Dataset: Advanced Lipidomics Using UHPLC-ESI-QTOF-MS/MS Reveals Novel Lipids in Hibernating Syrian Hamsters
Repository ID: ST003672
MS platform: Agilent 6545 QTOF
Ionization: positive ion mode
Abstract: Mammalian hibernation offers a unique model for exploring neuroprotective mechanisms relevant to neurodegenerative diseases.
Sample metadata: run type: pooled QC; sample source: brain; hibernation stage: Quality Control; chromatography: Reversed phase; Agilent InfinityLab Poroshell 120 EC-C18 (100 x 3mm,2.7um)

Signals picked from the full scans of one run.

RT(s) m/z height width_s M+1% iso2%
41 327.080 1.4e5 4 - -
41 305.098 9.9e4 4 - -
41 363.151 2.1e4 3 - -
42 148.061 2.2e5 4 5 1
42 310.114 8.1e4 3 - -
42 292.103 4.9e4 3 - -
42 274.093 2.7e4 3 - -
42 332.095 2.0e4 3 - -
42 275.053 2.0e4 3 - -
43 130.050 4.2e5 3 5 -
43 162.113 2.4e5 3 - -
43 102.055 7.7e4 3 5 -
43 211.069 5.9e4 3 - -
43 258.110 5.0e4 4 - -
43 147.076 2.4e4 4 - -
43 104.071 2.1e4 4 - -
43 134.045 1.6e4 4 - -
43 160.133 1.5e4 3 - -
43 248.113 1.3e4 4 - -
43 129.066 1.2e4 4 - -
43 113.000 1.2e4 3 - -
44 126.022 4.9e4 5 - -
44 520.333 1.3e4 4 - -
44 102.092 1.2e4 8 - -
44 564.358 1.1e4 5 29 -
44 476.306 1.1e4 5 - -
44 114.066 1.0e4 8 - -
44 169.986 9.6e3 3 - -
44 608.385 9.2e3 6 - -
45 104.108 7.3e6 5 5 -
45 243.184 1.0e5 3 - -
45 221.186 7.0e4 4 10 -
45 409.184 4.9e4 3 15 7
45 134.118 4.8e4 5 - -
45 453.210 4.7e4 3 19 9
45 170.033 4.4e4 3 - -
45 497.236 4.3e4 3 23 10
45 541.262 3.5e4 3 22 -
45 365.158 3.3e4 3 14 8
45 136.048 3.1e4 4 - -
45 585.289 2.2e4 3 26 -
45 192.015 2.1e4 3 - -
45 154.059 1.8e4 4 - -
45 629.315 1.5e4 3 - -
45 207.014 1.3e4 4 - -
45 201.934 1.2e4 3 - -
45 176.041 1.2e4 3 - -
45 185.959 1.1e4 3 - -
45 332.221 1.1e4 3 - -
45 432.280 9.1e3 5 - -
46 137.046 9.4e4 5 6 -
46 207.207 2.8e4 4 10 -
46 136.940 2.1e4 4 - -
46 222.988 1.4e4 4 - -
46 321.131 1.3e4 4 - -
46 116.071 9.0e3 5 - -
46 212.958 8.8e3 5 - -
46 300.946 8.7e3 4 - -
46 343.245 8.6e3 4 - -
47 123.055 4.9e4 5 6 -
47 253.210 1.5e4 3 - -
47 156.042 9.4e3 7 - -
48 202.180 1.2e4 4 13 -
49 120.081 2.3e4 6 10 -
49 222.029 9.2e3 7 6 9
51 184.073 6.1e4 16 5 1
53 316.212 6.4e4 4 16 2
59 175.119 8.5e4 31 7 1
61 430.244 3.3e4 4 22 -
64 473.266 1.2e6 4 25 4
64 415.212 1.6e5 4 22 4
64 432.238 6.6e4 4 24 4
64 119.090 2.6e4 209 - -
66 156.077 1.9e4 41 8 -
66 110.071 1.8e4 38 - -
68 599.390 2.0e4 5 33 10
73 224.128 6.8e4 163 - -
74 343.296 9.3e3 4 - -
89 244.264 2.4e4 6 17 -
91 118.087 4.2e5 210 - -
98 304.285 2.7e4 4 17 -
98 570.283 2.4e4 5 32 6
98 372.311 1.2e4 5 27 -
101 225.131 9.2e3 163 - -
103 431.348 2.2e4 6 22 5
103 355.284 1.1e4 7 29 -
114 222.112 3.4e4 162 - -
116 568.339 1.5e4 5 33 -
117 494.324 3.1e4 8 27 5
120 544.339 2.4e4 5 30 6
120 431.348 1.3e4 4 - -
120 227.175 8.8e3 200 16 -
121 448.342 1.8e4 4 33 6
122 526.293 4.0e4 5 28 5
125 288.290 2.4e5 5 16 2
125 568.340 1.2e5 4 28 6
126 502.293 3.6e4 5 25 4
129 465.355 1.2e4 6 29 4
129 566.321 9.8e3 5 33 -
130 526.293 2.7e5 5 24 4
130 544.340 2.3e5 5 25 4
130 548.275 3.4e4 5 29 5
130 602.393 1.4e4 4 36 8
130 570.256 1.2e4 5 28 -
131 272.295 1.0e4 7 15 -
131 342.300 9.5e3 5 - -
133 520.339 3.2e4 5 31 5
134 524.295 2.1e4 6 - -
135 502.293 2.1e5 4 24 4
135 524.277 3.1e4 4 29 -
135 546.259 1.1e4 4 29 -
137 341.248 1.9e4 17 - -
138 317.248 1.7e4 5 22 -
140 491.370 1.6e4 8 30 6
140 433.317 1.4e4 8 26 7
143 340.259 1.2e4 348 - -
144 496.340 2.4e5 5 21 4
144 400.342 7.3e4 5 25 -
144 368.316 1.4e4 7 22 5
144 518.322 1.1e4 5 28 -
145 402.357 1.2e4 7 23 4
145 332.317 9.1e3 5 23 -
146 317.248 3.6e4 6 25 3
147 922.010 3.7e4 491 - -
150 288.290 2.6e5 5 15 2
150 454.293 1.5e4 5 23 5
151 300.289 1.4e4 6 20 -
155 522.356 1.9e5 5 25 4
155 426.358 7.0e4 6 26 5
155 412.389 9.4e3 5 25 -
156 496.341 2.6e6 4 24 3
156 554.394 3.1e5 4 23 4
156 518.322 1.9e5 4 21 4
156 580.408 1.9e4 4 28 -
156 104.107 1.8e4 6 7 -
156 544.337 1.3e4 5 30 -
159 528.308 1.1e4 5 29 6
161 480.308 3.8e4 5 24 6
161 410.374 1.5e4 5 23 -
162 454.293 1.2e5 5 21 4
162 476.275 2.1e4 4 20 4
163 355.295 9.7e3 7 26 5
165 530.324 1.1e4 5 31 -
166 522.357 1.0e6 5 28 4
166 580.409 6.0e4 4 26 5
166 544.337 5.1e4 5 27 6
166 104.107 2.1e4 5 - -
167 406.342 2.1e4 5 25 -
167 348.289 1.9e4 5 24 3
169 572.371 1.1e4 5 33 7
171 583.324 9.1e3 4 26 -
172 480.309 2.4e5 5 20 3
172 502.290 3.4e4 6 25 5
172 524.272 1.2e4 6 23 -
174 530.324 4.6e4 5 30 5
174 526.314 2.9e4 5 25 5
177 425.266 1.4e4 5 28 4
177 420.311 1.2e4 5 26 -
180 316.321 1.9e5 6 18 2
180 493.386 1.3e4 6 32 8
183 401.266 1.0e4 4 22 -
184 438.298 4.8e4 5 22 3
184 467.384 1.1e4 5 - -
184 370.332 9.0e3 5 34 -
191 300.290 2.4e4 4 21 -
193 464.314 1.1e5 5 22 4
193 486.295 1.6e4 5 24 5
193 508.277 9.0e3 5 22 -
196 428.374 4.3e4 5 28 -
196 524.371 4.1e4 4 30 5
196 430.389 1.1e4 8 26 5
202 326.305 4.5e4 5 23 -
202 482.324 3.3e4 4 23 4
202 384.358 2.3e4 5 24 4
204 353.266 2.1e4 4 - -
204 454.389 9.6e3 6 32 9
206 316.321 1.2e5 5 18 2
207 524.372 3.8e5 5 24 4
207 546.353 2.0e4 5 27 -
207 104.107 1.3e4 5 6 -
207 582.424 9.8e3 5 41 8
209 508.339 9.5e3 5 33 6
212 313.274 1.4e4 5 22 -
213 482.325 3.2e5 4 21 3
213 504.306 5.0e4 5 24 4
213 331.284 4.2e4 5 19 3
213 526.288 2.1e4 5 28 6
213 348.311 1.0e4 5 26 -
214 353.266 4.8e4 8 21 3
214 550.387 3.7e4 5 30 5
214 727.600 1.1e4 7 47 11
219 508.340 3.7e4 4 27 5
234 466.329 6.9e4 5 25 3
234 488.311 1.3e4 5 23 6
235 444.380 1.0e5 5 23 4
252 381.297 3.8e4 4 21 -
252 739.605 8.6e3 4 - -
258 497.395 2.4e4 4 32 6
258 456.369 8.8e3 5 31 -
259 381.298 9.9e4 7 21 3
